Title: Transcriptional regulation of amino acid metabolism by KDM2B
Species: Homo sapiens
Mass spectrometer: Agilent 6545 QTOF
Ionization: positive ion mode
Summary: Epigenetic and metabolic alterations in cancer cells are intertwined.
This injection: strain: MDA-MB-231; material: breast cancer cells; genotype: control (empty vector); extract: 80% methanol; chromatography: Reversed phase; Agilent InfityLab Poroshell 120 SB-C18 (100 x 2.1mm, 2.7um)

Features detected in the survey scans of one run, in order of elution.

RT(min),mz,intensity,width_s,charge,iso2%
15.61,107.0522,4.0e5,53,-,-
15.61,186.9811,3.4e5,111,-,-
15.61,386.2317,2.4e5,4,-,-
15.62,288.2519,1.1e6,4,1,-
15.62,290.2313,7.2e5,7,-,-
15.62,362.2525,2.4e5,8,-,-
15.62,335.1243,2.1e5,3,-,-
15.63,298.2928,3.2e5,5,-,-
15.64,207.1737,3.6e5,31,-,-
15.64,90.0916,2.0e5,63,-,-
15.64,396.4073,1.7e5,17,-,-
15.64,203.1425,1.7e5,6,-,-
15.65,352.2575,1.4e6,4,1,-
15.65,407.1255,1.0e6,5,1,9
15.65,264.1952,7.3e5,4,-,-
15.65,380.2407,2.8e5,3,-,-
15.65,366.2628,2.4e5,5,-,-
15.65,260.2209,1.8e5,15,-,-
15.67,94.0653,4.0e5,103,-,-
15.67,251.1383,3.2e5,3,-,-
15.67,174.9877,2.6e5,55,-,-
15.67,391.1524,2.1e5,4,-,-
15.67,270.2416,2.1e5,4,-,-
15.68,269.2467,1.2e6,5,-,-
15.68,325.3202,9.4e5,10,1,-
15.68,286.2732,5.6e5,4,-,-
15.68,395.4042,4.5e5,9,-,-
15.68,507.1430,3.6e5,6,1,-
15.68,136.1116,3.1e5,5,-,-
15.68,112.1120,2.4e5,30,-,-
15.69,289.2361,1.8e5,5,-,-
15.71,274.2365,5.2e5,3,-,-
15.71,284.2940,4.4e5,4,-,-
15.71,335.2315,4.4e5,3,-,-
15.71,303.2060,3.0e5,4,-,-
15.72,221.1892,2.2e5,3,-,-
15.75,288.2160,7.9e5,8,-,-
15.77,316.3107,9.3e5,48,-,-
15.77,312.3249,9.0e5,30,1,-
15.77,261.1838,5.5e5,5,-,-
